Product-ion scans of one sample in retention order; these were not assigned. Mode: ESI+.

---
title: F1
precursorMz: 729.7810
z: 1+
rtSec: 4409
peaks:
  165.1436: 8
  351.3733: 8
  365.3551: 8
  435.4905: 9
  477.5361: 12
  491.4930: 9
  519.6146: 9
  547.5879: 10
  561.7107: 9
  575.6479: 9
  589.6700: 10
  603.7861: 11
  617.7761: 9
  631.8473: 8
  645.7593: 12
  659.8675: 10
  673.8005: 13
  711.8050: 100

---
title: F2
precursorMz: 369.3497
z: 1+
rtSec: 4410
peaks:
  95.0849: 5
  109.1007: 6
  123.1163: 3
  135.1164: 10
  147.1164: 13
  149.1320: 6
  161.1320: 13
  175.1476: 6
  189.1633: 5
  203.1789: 4
  215.1790: 5
  233.2256: 4
  243.2099: 6
  257.2258: 4
  259.2413: 5
  273.2569: 3
  287.2726: 4
  369.3506: 100

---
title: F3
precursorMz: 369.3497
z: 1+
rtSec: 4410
peaks:
  135.1296: 51
  147.0739: 52
  161.1373: 75
  175.1962: 41
  189.2361: 45
  203.1864: 63
  215.1547: 34
  217.2365: 26
  229.2118: 37
  233.2281: 67
  243.2404: 100
  247.2403: 29
  257.2833: 62
  259.2698: 63
  273.2816: 46
  285.2988: 21
  287.2468: 75
  313.3156: 24

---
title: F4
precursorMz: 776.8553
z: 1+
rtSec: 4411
peaks:
  370.3804: 4
  757.6661: 3
  758.8350: 15
  759.8609: 100

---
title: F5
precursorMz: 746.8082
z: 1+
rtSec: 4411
peaks:
  184.0719: 14
  284.3303: 6
  422.5201: 3
  478.5566: 4
  494.6903: 2
  520.6500: 2
  605.6231: 22
  688.7990: 3
  690.9399: 3
  710.9067: 7
  711.8841: 15
  716.0289: 2
  716.9095: 4
  718.0894: 3
  728.2851: 6
  728.9243: 50
  729.9072: 100

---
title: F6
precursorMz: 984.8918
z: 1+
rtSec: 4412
peaks:
  577.5734: 12
  601.5719: 15
  603.6233: 11
  605.6029: 13
  629.6140: 24
  631.6195: 6
  633.6626: 5
  657.6691: 21
  659.6727: 12
  683.6894: 17
  685.6776: 57
  687.6982: 27
  711.7036: 18
  713.7233: 9
  715.7248: 6
  950.0451: 16
  967.3770: 11
  967.9883: 100

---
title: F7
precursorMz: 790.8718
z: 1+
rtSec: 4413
peaks:
  296.3311: 1
  478.5348: 1
  506.5658: 1
  520.5814: 1
  534.5977: 20
  535.6003: 8
  536.6047: 1
  538.5916: 2
  539.5948: 1
  562.6287: 1
  563.6315: 1
  772.8643: 5
  773.8680: 3
  774.8717: 1
  790.8735: 100

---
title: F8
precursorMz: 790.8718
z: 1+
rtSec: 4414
peaks:
  507.1479: 3
  521.5341: 3
  534.3414: 7
  535.2663: 85
  539.1760: 4
  562.8367: 4
  563.7148: 3
  772.7730: 13
  773.5669: 100

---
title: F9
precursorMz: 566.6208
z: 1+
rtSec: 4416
peaks:
  244.2629: 2
  268.2993: 2
  272.2944: 7
  282.3149: 100
  286.3096: 5
  300.3254: 4
  352.3933: 3
  394.4401: 4
  436.4866: 14
  478.5339: 8
  566.6199: 11

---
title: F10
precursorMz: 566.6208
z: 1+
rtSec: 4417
peaks:
  244.2475: 4
  272.3068: 12
  282.3239: 100
  286.3121: 9
  300.3284: 10
  310.3469: 5
  352.4116: 5
  394.4711: 7
  396.4446: 3
  436.5280: 39
  438.5237: 4
  478.5565: 21
  520.6348: 2
  548.5717: 2

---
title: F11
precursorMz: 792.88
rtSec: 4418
peaks:
  534.7171: 21
  535.7300: 47
  774.0421: 100

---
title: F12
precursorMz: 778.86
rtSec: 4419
peaks:
  211.1960: 2
  356.4249: 13
  370.4055: 4
  371.4298: 6
  372.4260: 11
  390.3476: 2
  392.3405: 4
  743.6633: 7
  760.1806: 7
  761.2986: 46
  761.9234: 100

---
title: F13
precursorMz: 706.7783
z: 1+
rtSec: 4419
peaks:
  97.1009: 7
  124.9997: 7
  184.0730: 100
  296.3297: 8
  310.3465: 6
  323.3275: 5
  324.3268: 9
  338.3775: 30
  352.3917: 30
  354.3725: 6
  356.3879: 98
  534.5584: 50
  552.5700: 8
  618.6523: 12
  636.6675: 17
  660.7418: 7
  688.7701: 9
  706.7807: 90

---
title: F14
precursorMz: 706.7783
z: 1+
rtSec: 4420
peaks:
  184.0506: 12
  323.3893: 2
  324.2817: 2
  328.3928: 3
  338.3504: 8
  356.3832: 26
  366.4151: 2
  552.5632: 41
  576.5618: 2
  618.7352: 16
  619.7482: 3
  636.7231: 10
  648.7143: 3
  660.8070: 16
  671.9216: 2
  688.7867: 26
  689.7621: 100
  690.4407: 2

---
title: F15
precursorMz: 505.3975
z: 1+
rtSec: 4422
peaks:
  97.1005: 65
  109.1011: 100
  123.1169: 68
  147.1039: 44
  151.1480: 75
  160.0534: 55
  193.9198: 49
  206.9979: 44
  220.0018: 51
  246.1067: 42
  252.1839: 50
  253.9918: 54
  306.2378: 47
  425.4797: 52

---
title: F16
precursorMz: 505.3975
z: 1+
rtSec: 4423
peaks:
  111.1203: 52
  151.1545: 100
  235.2190: 38
  237.1807: 37
  268.9478: 53
  283.0198: 56
  316.9765: 74
  357.6769: 35
  379.6714: 41
  407.3869: 56
  447.4921: 84
  458.4624: 57
  461.7746: 35
  477.4383: 79
  478.7905: 35
  486.2171: 37
  488.4640: 54
  497.2646: 83

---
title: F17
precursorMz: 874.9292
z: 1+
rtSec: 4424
peaks:
  550.6803: 2
  575.6310: 3
  577.6408: 3
  601.6067: 3
  801.0428: 4
  821.9808: 14
  839.9678: 100
  856.9657: 17
  858.0674: 28

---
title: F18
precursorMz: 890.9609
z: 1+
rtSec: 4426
peaks:
  566.6871: 8
  577.5876: 5
  591.5237: 18
  594.7283: 4
  605.7004: 5
  617.6320: 6
  619.6939: 4
  622.7618: 5
  623.7555: 4
  814.8942: 4
  815.9536: 7
  827.9279: 4
  837.9535: 16
  854.9952: 4
  855.9612: 59
  859.0721: 5
  873.0261: 54
  873.9466: 100

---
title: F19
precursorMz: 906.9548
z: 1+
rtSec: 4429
peaks:
  551.5439: 7
  577.4908: 14
  578.5173: 4
  579.5833: 21
  604.5996: 7
  605.5655: 100
  606.6028: 12
  607.6478: 44
  633.5908: 30
  635.7200: 6
  661.6126: 5
  823.9179: 5
  842.0250: 8
  853.9421: 10
  871.0795: 4
  872.0443: 12
  888.9828: 30
  889.8597: 13

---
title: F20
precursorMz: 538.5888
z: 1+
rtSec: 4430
peaks:
  300.3310: 26
  338.4051: 14
  342.4111: 5
  356.3850: 100
  357.0017: 3
  370.4053: 2
  384.4303: 23
  408.4667: 2
  410.4752: 2
  412.4056: 2
  426.4758: 10
  468.5119: 3
  482.5203: 3

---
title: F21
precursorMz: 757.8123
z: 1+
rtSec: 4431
peaks:
  449.5316: 7
  491.6826: 7
  505.5963: 7
  519.6307: 10
  547.7036: 8
  561.6882: 10
  575.8105: 10
  589.7681: 9
  603.7452: 9
  617.7419: 7
  631.8208: 12
  645.8326: 8
  659.8207: 7
  673.9071: 12
  687.8495: 10
  701.9676: 8
  730.9625: 6
  739.8973: 100

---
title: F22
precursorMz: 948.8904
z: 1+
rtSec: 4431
peaks:
  95.0850: 17
  97.1008: 10
  109.1007: 19
  121.1012: 7
  123.1166: 13
  135.1166: 7
  137.1320: 7
  151.1483: 7
  247.2410: 7
  311.2935: 37
  383.3522: 8
  564.6437: 7
  593.5463: 11
  633.5809: 18
  647.5959: 100
  649.6108: 51
  664.6246: 10
  675.6276: 16

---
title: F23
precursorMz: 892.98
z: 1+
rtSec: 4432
peaks:
  837.9314: 4
  857.1003: 10
  858.1003: 13
  875.0567: 100
  876.1152: 7

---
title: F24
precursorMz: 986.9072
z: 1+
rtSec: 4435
peaks:
  575.6005: 5
  577.5771: 5
  603.6097: 35
  605.5864: 3
  631.6540: 49
  659.6807: 62
  661.6852: 2
  685.7556: 4
  687.6907: 100
  688.3692: 2
  713.7422: 7
  715.7589: 23
  951.9860: 3
  969.9851: 42

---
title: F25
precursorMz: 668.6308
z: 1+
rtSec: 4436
peaks:
  277.3117: 2
  295.3185: 9
  300.2006: 3
  340.1414: 7
  356.4073: 2
  357.7358: 5
  358.3670: 3
  366.8815: 2
  369.3350: 100
  387.4221: 3
  397.3114: 3
  516.8885: 3
  523.5079: 2
  610.4837: 2
  630.3737: 4
  633.6801: 5
  650.7602: 20
  651.9021: 24

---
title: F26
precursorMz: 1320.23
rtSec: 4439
peaks:
  470.3246: 9
  666.7126: 16
  680.8370: 12
  692.7301: 33
  693.7026: 33
  694.6714: 96
  695.7245: 98
  708.8019: 23
  709.7870: 25
  736.8089: 17
  737.8638: 20
  871.4064: 9
  930.4489: 9
  961.3609: 10
  1274.4661: 23
  1284.5148: 24
  1302.5215: 100
  1303.3599: 10

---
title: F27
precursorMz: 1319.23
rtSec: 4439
peaks:
  392.3968: 4
  652.6360: 6
  666.6317: 28
  680.7793: 12
  682.8351: 4
  692.6413: 29
  693.6561: 11
  694.7314: 100
  695.6915: 11
  708.6064: 26
  709.5978: 7
  710.7670: 4
  735.7744: 4
  736.8420: 14
  1217.1681: 6
  1273.2843: 6
  1283.7078: 7
  1301.3790: 47

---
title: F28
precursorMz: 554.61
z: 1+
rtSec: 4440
peaks:
  172.0898: 1
  273.1552: 1
  282.3153: 4
  283.3180: 5
  284.3217: 3
  296.3302: 6
  297.3335: 11
  298.3364: 1
  339.3815: 1
  340.3859: 1
  354.3984: 1
  356.3881: 7
  357.3907: 28
  358.3941: 23
  522.5912: 2
  535.5990: 7
  536.6025: 4
  554.6130: 100

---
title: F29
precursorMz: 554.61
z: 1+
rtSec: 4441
peaks:
  357.4365: 100
  358.3911: 87

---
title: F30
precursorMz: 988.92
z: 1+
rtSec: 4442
peaks:
  603.5513: 10
  604.5828: 18
  605.5762: 16
  631.6625: 10
  632.6133: 30
  633.6216: 44
  659.6532: 39
  660.6652: 42
  661.6345: 60
  687.6989: 21
  688.6890: 62
  689.6865: 100
  715.7275: 14
  716.7399: 18
  717.6985: 24
  954.0500: 7
  971.1595: 9
  971.9747: 70

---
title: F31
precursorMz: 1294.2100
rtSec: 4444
peaks:
  639.7841: 21
  666.7629: 47
  667.7622: 57
  680.7070: 11
  681.7409: 10
  692.7568: 23
  694.7988: 39
  695.8903: 23
  708.7874: 18
  711.8812: 25
  776.5878: 9
  788.0795: 9
  1041.0482: 9
  1041.9547: 22
  1043.0293: 10
  1234.3972: 16
  1276.3370: 100
  1277.4730: 21

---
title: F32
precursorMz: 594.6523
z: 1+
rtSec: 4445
peaks:
  272.2940: 100
  282.3065: 3
  300.3167: 21
  338.3818: 8
  340.3855: 6
  352.4158: 4
  356.3896: 10
  394.4377: 2
  538.6319: 2

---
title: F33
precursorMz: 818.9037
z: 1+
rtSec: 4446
peaks:
  268.2999: 3
  296.3311: 9
  324.3626: 3
  506.5657: 16
  507.5690: 6
  534.5975: 17
  535.6003: 7
  548.6129: 3
  562.6285: 45
  563.6314: 19
  564.6357: 3
  566.6231: 4
  590.6595: 14
  591.6633: 6
  800.8958: 19
  801.8985: 12
  802.9006: 3
  818.9053: 100

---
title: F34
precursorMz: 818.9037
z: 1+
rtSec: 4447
peaks:
  506.7308: 14
  534.8533: 15
  562.8425: 42
  590.9017: 16
  801.0967: 100
  802.0677: 17

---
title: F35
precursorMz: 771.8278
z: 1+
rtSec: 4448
peaks:
  393.4754: 8
  463.5685: 8
  474.4410: 8
  477.5220: 8
  505.6661: 9
  547.6929: 9
  561.6596: 10
  575.7795: 9
  603.6764: 8
  617.7988: 8
  645.7875: 11
  659.7522: 11
  673.8484: 9
  687.7610: 10
  701.7888: 10
  715.8099: 15
  745.0261: 13
  753.8682: 100

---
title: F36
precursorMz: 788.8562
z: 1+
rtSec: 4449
peaks:
  95.0854: 2
  97.1009: 3
  109.1008: 4
  111.1163: 3
  123.1164: 4
  124.9994: 3
  137.1326: 2
  184.0729: 100
  185.0771: 2
  284.2936: 9
  757.8315: 3
  770.8242: 3
  771.8324: 3
  788.8536: 79

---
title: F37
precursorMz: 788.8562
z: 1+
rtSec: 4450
peaks:
  184.0670: 18
  284.3120: 8
  340.3690: 3
  519.6349: 3
  520.6036: 3
  603.6129: 6
  647.7599: 2
  690.8652: 3
  730.9362: 2
  752.8498: 5
  753.8868: 13
  758.0443: 4
  759.0446: 3
  769.8425: 5
  770.9324: 52
  771.9033: 100

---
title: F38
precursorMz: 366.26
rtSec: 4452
peaks:
  124.8532: 11
  159.1822: 10
  166.1679: 9
  236.0133: 11
  241.2054: 10
  248.1534: 15
  254.2865: 9
  255.3112: 10
  284.0956: 11
  292.2682: 14
  305.2802: 10
  309.1782: 100
  321.3001: 14
  331.3200: 30
  339.2872: 21
  340.1150: 56
  348.4142: 78
  349.2943: 78

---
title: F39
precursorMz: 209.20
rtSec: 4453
peaks:
  139.1351: 15
  149.0469: 100
  167.0217: 62
  181.2158: 2
  191.0636: 85

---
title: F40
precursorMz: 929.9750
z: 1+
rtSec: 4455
peaks:
  606.6461: 2
  630.7673: 3
  855.9679: 3
  870.0361: 4
  872.0760: 2
  874.0803: 5
  894.0687: 11
  895.0432: 14
  896.1012: 3
  898.0125: 2
  911.3602: 5
  912.0775: 55
  913.0208: 100

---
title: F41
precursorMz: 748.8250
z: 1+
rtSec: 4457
peaks:
  184.0518: 5
  300.3697: 4
  356.4198: 13
  364.3298: 6
  552.7069: 9
  580.8786: 2
  590.8094: 4
  594.6993: 7
  618.7800: 9
  636.8144: 7
  692.9719: 2
  702.9256: 12
  716.9481: 2
  730.9209: 28
  731.8801: 100

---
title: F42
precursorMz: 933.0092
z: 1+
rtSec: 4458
peaks:
  577.5312: 13
  603.5643: 5
  605.5400: 27
  631.6032: 8
  633.6239: 24
  659.6548: 13
  661.6148: 8
  687.7128: 8
  857.2201: 3
  858.1171: 5
  870.0225: 3
  877.8417: 3
  880.0043: 21
  897.0358: 4
  898.0172: 76
  914.2939: 6
  915.1567: 41
  916.0181: 100

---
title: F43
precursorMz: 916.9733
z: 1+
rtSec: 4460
peaks:
  843.0735: 3
  864.0101: 14
  881.9999: 100
  899.0964: 12
  900.0299: 26

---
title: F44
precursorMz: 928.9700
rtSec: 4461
peaks:
  605.6330: 4
  629.6237: 5
  646.7031: 7
  672.6819: 4
  674.7228: 4
  785.9569: 6
  868.9117: 3
  870.9806: 6
  873.0523: 12
  876.0314: 4
  883.0308: 3
  887.0921: 3
  893.0928: 5
  894.0651: 22
  896.9794: 4
  910.1168: 4
  911.0783: 65
  912.0033: 100

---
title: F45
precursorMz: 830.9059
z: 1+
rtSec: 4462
peaks:
  184.0417: 20
  193.1550: 4
  284.2939: 10
  340.3948: 10
  578.7745: 4
  662.8389: 4
  689.8024: 4
  732.9274: 44
  746.7873: 7
  772.9515: 6
  774.9330: 10
  789.0519: 6
  794.9910: 10
  796.0214: 23
  797.0908: 8
  799.1070: 6
  812.9981: 93
  814.0002: 100

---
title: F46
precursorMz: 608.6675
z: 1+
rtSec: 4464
peaks:
  282.3150: 12
  286.3097: 1
  296.3305: 4
  300.3252: 1
  352.3932: 4
  356.3881: 1
  436.4864: 1
  520.5801: 1
  590.6586: 4
  591.6627: 1
  608.6691: 100

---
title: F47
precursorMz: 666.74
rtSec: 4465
peaks:
  338.3778: 1
  339.3812: 1
  352.3936: 21
  353.3968: 29
  354.3999: 6
  356.3881: 3
  357.3913: 3
  647.7254: 17
  648.7300: 8
  666.7386: 100

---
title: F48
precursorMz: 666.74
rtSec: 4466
peaks:
  352.8976: 9
  353.9722: 18
  648.1780: 100

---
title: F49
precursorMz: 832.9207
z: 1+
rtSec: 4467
peaks:
  184.0698: 18
  300.3297: 4
  342.3810: 8
  576.7925: 7
  577.6968: 4
  798.0427: 5
  814.9629: 52
  815.9562: 100

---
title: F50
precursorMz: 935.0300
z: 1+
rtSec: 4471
peaks:
  605.6842: 2
  661.6703: 3
  879.8372: 3
  882.0707: 2
  899.0526: 12
  900.0710: 15
  916.2261: 7
  917.1319: 100
  918.0703: 10

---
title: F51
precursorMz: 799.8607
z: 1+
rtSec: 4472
peaks:
  463.4965: 8
  547.6502: 9
  561.7055: 8
  575.6967: 9
  589.6570: 8
  603.5670: 9
  617.7317: 9
  631.6547: 13
  645.7833: 11
  659.7974: 11
  673.8107: 11
  687.8512: 8
  715.8272: 12
  729.8757: 10
  770.8585: 12
  781.2408: 10
  781.9254: 100
  782.8232: 9

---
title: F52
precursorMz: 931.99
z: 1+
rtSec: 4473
peaks:
  241.2740: 3
  283.2493: 4
  297.2673: 3
  311.3287: 3
  325.2332: 4
  367.3277: 3
  479.7121: 3
  604.5625: 6
  620.7855: 4
  632.6642: 9
  872.0052: 3
  876.1021: 3
  879.1046: 7
  896.1254: 5
  897.0844: 64
  913.3123: 10
  914.2582: 49
  915.0829: 100

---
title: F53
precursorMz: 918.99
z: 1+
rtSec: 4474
peaks:
  594.6957: 2
  595.7122: 4
  651.8126: 2
  866.1518: 11
  884.0104: 100
  901.2275: 14
  902.0436: 51

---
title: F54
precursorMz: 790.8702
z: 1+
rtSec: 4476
peaks:
  184.1656: 3
  534.4981: 4
  552.6645: 4
  592.7490: 22
  605.7519: 61
  730.8627: 3
  755.9231: 3
  758.9662: 3
  773.0589: 37
  773.9528: 100

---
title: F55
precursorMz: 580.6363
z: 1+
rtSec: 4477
peaks:
  328.4026: 11
  342.4246: 41
  427.1667: 40
  493.7603: 10
  520.7111: 33
  562.7434: 100
  563.7535: 62

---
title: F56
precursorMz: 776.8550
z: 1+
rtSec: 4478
peaks:
  97.1007: 4
  111.1164: 2
  184.0730: 10
  216.2321: 5
  254.2834: 4
  268.2991: 14
  272.2943: 49
  282.3148: 12
  296.3302: 30
  300.3253: 100
  328.3557: 4
  338.3773: 2
  352.3918: 3
  356.3877: 17
  758.8456: 13
  776.8578: 76

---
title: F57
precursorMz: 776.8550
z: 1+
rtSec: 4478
peaks:
  272.2528: 6
  300.3115: 14
  356.3600: 8
  580.6335: 3
  758.3197: 3
  759.1776: 33
  759.8782: 100

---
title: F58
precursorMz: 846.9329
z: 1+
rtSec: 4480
peaks:
  534.5969: 4
  535.6000: 1
  562.6270: 1
  576.6429: 1
  590.6590: 7
  591.6630: 3
  594.6544: 1
  828.9266: 4
  829.9288: 2
  830.9326: 1
  846.9353: 100

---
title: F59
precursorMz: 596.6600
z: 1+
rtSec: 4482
peaks:
  356.4301: 54
  358.4111: 100

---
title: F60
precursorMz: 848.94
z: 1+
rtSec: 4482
peaks:
  534.5973: 5
  535.6000: 10
  536.6041: 3
  563.6312: 1
  577.6480: 1
  590.6594: 7
  591.6631: 18
  592.6664: 6
  595.6577: 2
  829.9299: 11
  830.9338: 5
  831.9335: 1
  846.9368: 3
  848.9412: 100

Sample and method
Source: Homo sapiens
Instrument: LTQ Orbitrap Velos
Method: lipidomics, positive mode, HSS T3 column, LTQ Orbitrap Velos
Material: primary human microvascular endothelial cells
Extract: MPLEx chloroform phase (lipids)
Treatment: icMERS-CoV infection
Time: 0 h
Dataset: Primary human microvascular endothelial cells lipidome response to an icMERS (GNPS)
Keywords: omics, lipidomics, MERS-CoV
